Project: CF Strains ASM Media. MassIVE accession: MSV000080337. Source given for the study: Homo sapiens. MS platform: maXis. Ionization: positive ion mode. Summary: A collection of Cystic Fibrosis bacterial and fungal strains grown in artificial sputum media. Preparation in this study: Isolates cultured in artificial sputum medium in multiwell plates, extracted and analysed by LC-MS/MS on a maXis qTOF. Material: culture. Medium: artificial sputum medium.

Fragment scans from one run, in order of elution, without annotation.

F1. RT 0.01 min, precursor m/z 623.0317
125.9928  7, 291.9384  9, 351.9616  10
373.9648  8, 393.9727  20, 413.9767  7
415.9724  10, 455.9898  16, 475.9929  13
477.9920  33, 540.0065  83, 541.0084  9
558.0173  27, 623.0334  100

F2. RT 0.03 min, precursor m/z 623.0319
289.9451  8, 311.9479  11, 331.9519  9
333.9464  9, 393.9709  20, 413.9760  9
415.9728  10, 455.9887  17, 475.9945  15
477.9890  41, 540.0044  80, 541.0083  15
558.0151  28, 623.0327  100

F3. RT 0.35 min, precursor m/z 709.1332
88.1124  11, 175.8603  5, 540.0116  4
558.0069  3, 593.9051  4, 610.2139  3
622.0289  100, 622.1081  4, 623.0278  22
624.0332  7

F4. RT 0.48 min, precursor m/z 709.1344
88.1116  11, 89.1060  2, 287.9456  2
393.9802  1, 476.7190  2, 540.0070  2
541.0135  1, 620.3632  2, 622.0306  100
622.1312  3, 622.7185  1, 622.8065  2
623.0306  18, 624.0352  2

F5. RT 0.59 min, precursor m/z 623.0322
289.9422  10, 331.9517  11, 351.9572  16
353.9529  9, 393.9684  20, 413.9779  9
415.9724  13, 455.9861  22, 475.9949  17
477.9895  39, 540.0074  93, 541.0034  18
558.0167  36, 623.0320  100

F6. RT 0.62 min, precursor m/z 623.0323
290.9268  7, 329.9593  8, 331.9572  11
393.9660  20, 413.9792  14, 415.9691  17
455.9900  13, 475.9940  21, 477.9892  33
478.9870  12, 540.0078  100, 541.0103  11
558.0161  44, 623.0307  97

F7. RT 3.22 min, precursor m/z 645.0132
137.0828  56, 201.1266  46, 205.0984  52
229.1519  46, 274.1469  46, 302.1421  47
332.1499  44, 335.1491  49, 362.0106  45
364.9249  45, 496.8312  48, 546.0687  48
631.9733  46, 645.0095  100

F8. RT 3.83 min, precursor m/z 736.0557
107.9656  16, 183.1469  13, 198.1298  13
217.1210  15, 371.9838  13, 388.8718  12
487.2452  12, 570.4861  12, 605.0219  13
643.9125  14, 644.0124  100, 645.0110  40
648.1060  13, 726.8006  13

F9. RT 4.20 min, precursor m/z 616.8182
149.0543  43, 159.0980  100, 170.0597  44
187.1420  39, 346.9291  41, 429.0064  47
432.3231  41, 450.9916  56, 480.9825  61
522.9355  42, 526.9946  43, 545.0198  44
558.0209  43, 600.9807  41

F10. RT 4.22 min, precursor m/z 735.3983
66.9367  7, 115.0374  17, 117.0761  9
187.1047  9, 264.9248  10, 377.0205  10
434.1108  9, 482.8199  8, 504.9467  8
588.2523  9, 644.0088  100, 644.0966  15
645.0140  10, 676.3737  8

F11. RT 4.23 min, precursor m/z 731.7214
115.0359  14, 187.1040  26, 225.1974  13
288.1587  13, 343.2146  13, 372.1685  13
388.7940  12, 426.8848  13, 478.8446  18
496.3314  15, 521.0193  13, 554.8093  15
642.8445  13, 644.0111  100

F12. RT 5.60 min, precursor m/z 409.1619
131.0460  10, 145.0049  10, 147.1142  8
152.9872  9, 171.0643  12, 202.1089  9
243.0543  11, 289.0972  13, 319.2785  10
320.0390  10, 340.2274  9, 341.2358  9
380.2726  10, 409.1626  100

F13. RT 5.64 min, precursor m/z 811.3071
107.9685  8, 184.0735  7, 226.0779  7
317.0658  9, 318.8097  8, 391.1763  8
405.2539  6, 409.1648  15, 421.7249  7
425.1345  100, 426.1361  24, 427.1451  11
428.1280  6, 659.0372  7

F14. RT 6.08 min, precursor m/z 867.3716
136.0699  3, 159.0929  2, 184.0762  3
264.1130  2, 437.1964  5, 438.1968  5
452.7197  2, 453.1664  100, 454.1712  33
455.1643  12, 456.1698  4, 456.8104  4
474.1620  2, 657.1506  3

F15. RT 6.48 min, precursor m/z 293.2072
59.0671  8, 99.0418  8, 107.0489  7
121.0649  13, 140.8863  8, 149.0557  8
154.0636  7, 163.1148  8, 167.0722  7
168.0808  26, 184.0766  100, 185.0825  23
185.1134  6, 221.0994  6

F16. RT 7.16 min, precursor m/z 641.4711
142.9465  13, 217.0392  14, 226.1110  14
241.0565  14, 247.0937  13, 322.2498  15
340.1902  15, 343.2210  100, 344.2271  46
347.2477  15, 377.2089  13, 380.1806  13
421.2396  13, 546.3480  14

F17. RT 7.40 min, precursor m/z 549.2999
104.9933  11, 107.0863  7, 149.0168  7
179.0993  9, 215.0994  7, 233.1130  11
247.2058  10, 293.1061  7, 299.1196  7
368.1677  7, 379.1695  100, 380.1696  30
382.1823  8, 549.2977  7

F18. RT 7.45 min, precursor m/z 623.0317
289.9426  16, 331.9523  13, 352.9448  14
393.9701  34, 413.9785  17, 415.9730  14
455.9846  26, 475.9932  34, 477.9846  39
494.0074  13, 540.0070  100, 541.0042  31
558.0155  29, 623.0319  94

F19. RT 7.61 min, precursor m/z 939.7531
264.0909  10, 276.3240  9, 323.2574  11
341.2132  10, 345.2394  29, 375.1813  9
636.4568  13, 636.4875  9, 639.4847  100
640.4852  36, 641.4898  14, 644.0068  11
873.8793  9, 881.0395  9

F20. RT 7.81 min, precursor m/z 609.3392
109.0993  10, 117.0911  9, 163.0488  8
164.9300  11, 182.9884  10, 201.0394  8
309.1590  9, 321.2372  9, 322.2336  8
354.1980  8, 413.1680  8, 435.0886  8
467.3093  10, 609.3416  100

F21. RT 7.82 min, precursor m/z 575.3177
149.0179  15, 208.0012  13, 217.0861  11
233.1122  19, 276.1552  11, 291.1357  11
322.2479  12, 327.2091  16, 379.1686  100
379.2367  25, 380.1766  25, 476.2424  11
497.0977  11, 575.3148  14

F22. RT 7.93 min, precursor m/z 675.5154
107.0843  9, 145.0673  9, 184.0738  17
186.0695  9, 237.1072  12, 319.2327  13
321.2413  100, 322.2453  24, 324.2531  12
376.2397  11, 377.2652  41, 435.2092  9
577.5405  10, 631.1551  11

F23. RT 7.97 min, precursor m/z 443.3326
152.1450  12, 155.0917  8, 196.2374  8
208.1302  7, 226.1438  8, 279.1693  8
283.2632  7, 303.2455  13, 321.1353  8
339.2119  9, 357.2046  8, 368.3454  21
400.9757  8, 443.3315  100

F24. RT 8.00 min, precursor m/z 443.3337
90.9792  13, 121.0606  13, 123.1253  16
133.0998  12, 165.1266  18, 182.0699  12
199.1343  16, 313.2091  15, 324.3281  17
353.1849  14, 369.3207  12, 377.0739  14
399.2356  14, 443.3347  100

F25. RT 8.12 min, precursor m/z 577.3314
104.9887  15, 135.1230  10, 149.0152  10
233.1129  12, 242.1127  14, 257.1456  12
261.1391  11, 355.6952  11, 379.1696  100
380.1763  36, 381.1752  26, 407.2003  49
408.2015  26, 577.3245  21

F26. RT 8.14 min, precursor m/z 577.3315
145.0862  9, 149.0168  17, 233.1133  10
233.1472  9, 291.0776  9, 319.2391  10
379.1700  100, 380.1740  23, 389.2489  12
407.2027  34, 408.2039  10, 447.3049  13
516.3441  10, 575.3820  11

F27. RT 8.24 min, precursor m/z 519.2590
100.0831  10, 139.8454  8, 193.1172  8
205.0844  7, 251.0434  8, 251.1379  8
295.2064  7, 348.3228  11, 363.1730  10
371.3098  8, 378.2714  9, 425.1572  10
500.4494  11, 519.2581  100

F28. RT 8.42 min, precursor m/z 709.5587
87.1022  6, 107.9665  6, 185.0766  13
350.2695  5, 352.0837  6, 353.1699  5
353.2667  100, 354.2695  24, 371.2370  6
378.2913  6, 379.2827  93, 380.2833  24
381.2901  14, 383.3219  6

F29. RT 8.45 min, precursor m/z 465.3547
84.0789  13, 85.0638  16, 93.0692  17
102.0942  13, 119.0763  15, 206.9390  14
311.2527  12, 311.2961  36, 312.3126  14
322.9263  15, 333.2417  13, 368.3531  36
449.2501  13, 465.3533  100

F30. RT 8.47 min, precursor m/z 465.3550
120.8725  18, 127.1276  13, 139.1762  14
143.0725  15, 186.9463  13, 236.0094  14
239.2083  12, 266.1718  14, 311.2922  75
329.9801  13, 353.2281  16, 368.3516  100
376.2559  13, 465.3554  76
